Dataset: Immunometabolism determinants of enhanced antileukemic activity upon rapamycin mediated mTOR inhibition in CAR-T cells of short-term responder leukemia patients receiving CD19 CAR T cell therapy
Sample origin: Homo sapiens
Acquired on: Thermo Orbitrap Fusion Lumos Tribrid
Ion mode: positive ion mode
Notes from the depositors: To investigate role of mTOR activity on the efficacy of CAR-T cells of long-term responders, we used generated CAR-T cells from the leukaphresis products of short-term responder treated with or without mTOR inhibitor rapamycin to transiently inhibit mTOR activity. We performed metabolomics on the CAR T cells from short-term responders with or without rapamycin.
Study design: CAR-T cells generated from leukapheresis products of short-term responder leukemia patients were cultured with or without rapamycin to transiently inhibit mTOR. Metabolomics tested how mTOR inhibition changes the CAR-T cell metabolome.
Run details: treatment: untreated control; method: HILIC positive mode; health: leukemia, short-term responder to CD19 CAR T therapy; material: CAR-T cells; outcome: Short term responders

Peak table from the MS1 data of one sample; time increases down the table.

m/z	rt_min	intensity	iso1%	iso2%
291.982	10.60	1.9e5	-	-
530.981	10.60	1.8e5	-	-
83.060	10.61	1.2e6	-	-
74.096	10.61	8.3e5	-	-
366.975	10.61	6.6e5	-	-
100.112	10.61	1.4e5	-	-
133.982	10.62	1.4e6	-	-
426.987	10.62	5.8e5	-	-
456.966	10.62	4.9e5	-	-
379.992	10.62	3.8e5	-	-
271.973	10.62	3.1e5	-	-
105.000	10.62	2.0e5	-	-
620.972	10.62	1.8e5	-	-
590.994	10.62	1.4e5	-	-
128.954	10.63	1.0e6	-	-
374.963	10.63	7.6e5	-	-
461.994	10.63	4.3e5	-	-
187.008	10.63	3.5e5	-	-
140.105	10.63	3.2e5	-	-
362.957	10.63	3.0e5	-	-
329.157	10.63	1.8e5	-	-
167.090	10.63	1.6e5	-	-
329.006	10.63	1.6e5	-	-
230.001	10.63	1.4e5	-	-
292.960	10.64	1.1e6	-	-
202.969	10.64	6.7e5	-	-
543.998	10.64	3.2e5	-	-
250.178	10.64	1.8e5	-	-
356.030	10.64	1.7e5	-	-
335.110	10.64	1.6e5	-	-
164.930	10.64	1.5e5	-	-
247.004	10.64	1.5e5	-	-
215.986	10.64	1.5e5	-	-
83.060	10.65	1.3e6	-	-
217.105	10.65	7.7e5	15	-
262.982	10.65	7.6e5	-	-
192.024	10.65	3.0e5	-	-
312.005	10.65	2.2e5	-	-
246.951	10.65	1.9e5	-	-
326.020	10.65	1.3e5	-	-
344.984	10.66	8.4e5	-	-
226.988	10.66	7.2e5	-	-
81.045	10.66	5.3e5	-	-
80.131	10.66	5.2e5	-	-
162.014	10.66	2.3e5	-	-
244.017	10.66	1.7e5	-	-
145.986	10.66	1.7e5	-	-
305.157	10.66	1.4e5	-	-
353.976	10.66	1.4e5	-	-
299.009	10.66	1.3e5	-	-
135.003	10.66	1.2e5	-	-
502.026	10.67	3.5e5	-	-
216.100	10.67	1.6e5	-	-
179.035	10.68	1.5e6	-	-
256.017	10.68	1.4e6	-	-
338.020	10.68	1.1e6	12	-
181.034	10.68	6.5e5	-	-
420.023	10.68	6.0e5	-	-
299.998	10.68	2.3e5	-	-
228.997	10.68	1.8e5	-	-
436.016	10.68	1.6e5	-	-
103.955	10.68	1.2e5	-	-
340.029	10.69	8.9e5	13	-
249.026	10.69	8.1e5	-	-
437.023	10.69	6.4e5	-	-
422.032	10.69	3.1e5	-	-
519.026	10.69	3.1e5	-	-
278.016	10.69	2.3e5	-	-
466.013	10.69	1.8e5	-	-
195.996	10.69	1.2e5	-	-
336.002	10.70	2.9e5	-	-
139.123	10.70	1.5e5	-	-
106.086	10.71	7.9e5	-	-
325.038	10.71	5.0e5	-	-
506.045	10.71	4.4e5	14	-
484.063	10.71	2.0e5	-	-
491.054	10.71	1.6e5	-	-
303.057	10.71	1.5e5	-	-
672.060	10.71	1.4e5	-	-
146.980	10.72	1.4e6	-	-
687.051	10.72	5.2e5	19	-
310.050	10.72	3.9e5	-	-
122.081	10.72	2.2e5	-	-
628.097	10.72	1.5e5	-	-
643.087	10.72	1.3e5	-	-
477.072	10.73	1.0e6	16	5
125.107	10.73	6.1e5	10	-
166.017	10.73	5.6e5	-	-
182.997	10.73	2.9e5	-	-
359.125	10.73	2.3e5	-	-
162.998	10.73	2.2e5	-	-
173.129	10.73	2.1e5	-	-
314.020	10.73	2.0e5	-	-
621.105	10.73	1.9e5	-	-
204.979	10.73	1.9e5	-	-
152.047	10.73	1.3e5	-	-
243.009	10.73	1.3e5	-	-
202.032	10.73	1.2e5	-	-
126.136	10.74	8.2e5	-	-
665.069	10.74	6.1e5	18	-
332.032	10.74	4.2e5	-	-
349.012	10.74	2.5e5	-	-
370.994	10.74	2.0e5	-	-
498.047	10.74	1.9e5	-	-
329.014	10.74	1.8e5	22	-
327.031	10.74	1.8e5	-	-
520.029	10.74	1.6e5	-	-
307.032	10.74	1.5e5	-	-
145.097	10.74	1.3e5	-	-
480.034	10.74	1.2e5	-	-
86.096	10.75	2.5e5	-	-
288.930	10.75	1.3e5	-	-
252.001	10.76	1.9e5	-	-
286.982	10.76	1.6e5	-	-
328.923	10.76	1.5e5	-	-
439.998	10.76	1.5e5	-	-
308.964	10.76	1.5e5	-	-
241.085	10.77	8.5e5	8	-
437.023	10.77	4.7e5	12	-
130.159	10.77	3.8e5	11	-
273.982	10.77	2.5e5	-	-
519.026	10.77	2.1e5	-	-
412.979	10.77	1.5e5	-	-
435.014	10.77	7.0e5	16	-
263.067	10.77	4.3e5	-	-
285.049	10.77	3.3e5	-	-
517.016	10.77	2.8e5	22	-
246.964	10.77	1.8e5	-	-
228.997	10.78	2.4e5	-	-
280.954	10.78	2.2e5	-	-
80.948	10.78	1.5e5	-	-
311.001	10.78	1.4e5	-	-
262.982	10.79	8.5e5	8	-
180.979	10.79	3.7e5	-	-
366.975	10.79	1.5e5	-	-
271.973	10.79	1.5e5	-	-
297.989	10.79	1.3e5	-	-
515.007	10.80	9.8e5	13	-
344.984	10.80	6.5e5	12	-
128.954	10.80	6.2e5	-	-
284.973	10.80	5.4e5	10	8
254.983	10.80	4.2e5	7	-
292.960	10.80	3.6e5	-	-
244.954	10.80	3.1e5	-	-
426.988	10.80	2.8e5	-	-
374.963	10.80	2.1e5	-	-
104.996	10.80	1.8e5	-	-
334.107	10.80	1.7e5	-	-
556.995	10.80	1.5e5	-	-
597.011	10.80	1.5e5	-	-
328.967	10.80	1.2e5	-	-
508.990	10.80	1.2e5	-	-
226.988	10.81	3.4e5	-	-
162.009	10.81	2.1e5	-	-
165.051	10.81	1.7e5	-	-
164.930	10.81	1.6e5	-	-
663.453	10.81	1.4e5	-	-
362.957	10.81	1.3e5	-	-
247.004	10.81	1.3e5	-	-
179.035	10.82	1.6e6	4	47
162.907	10.82	1.4e5	-	-
164.007	10.82	1.3e5	-	-
178.123	10.82	1.2e5	-	-
142.948	10.83	1.4e5	-	-
74.096	10.84	1.1e6	-	-
521.036	10.84	5.9e5	-	-
499.054	10.84	4.9e5	-	-
383.037	10.84	4.2e5	36	-
477.072	10.84	1.5e5	-	-
465.040	10.84	1.4e5	-	-
83.060	10.85	1.4e6	-	-
301.034	10.85	1.2e6	-	-
529.080	10.85	7.2e5	-	-
551.062	10.85	5.9e5	-	-
507.098	10.85	3.9e5	-	-
166.017	10.85	1.9e5	-	-
725.122	10.85	1.4e5	-	-
747.103	10.85	1.4e5	-	-
721.506	10.85	1.4e5	-	-
182.997	10.85	1.2e5	-	-
379.039	10.85	1.2e5	-	-
559.106	10.86	8.6e5	-	-
126.136	10.86	6.1e5	-	-
581.088	10.86	5.2e5	-	-
319.101	10.86	4.2e5	-	-
537.124	10.86	4.0e5	-	-
515.142	10.86	2.9e5	-	-
279.052	10.86	2.7e5	-	-
199.053	10.86	2.6e5	-	-
362.061	10.86	2.0e5	-	-
282.027	10.86	2.0e5	-	-
340.078	10.86	1.8e5	-	-
268.096	10.87	1.0e6	12	5
175.067	10.87	5.4e5	-	-
162.998	10.87	2.5e5	-	-
351.131	10.87	2.0e5	-	-
232.059	10.87	1.7e5	-	-
337.058	10.87	1.4e5	-	-
777.129	10.87	1.4e5	-	-
755.147	10.87	1.3e5	-	-
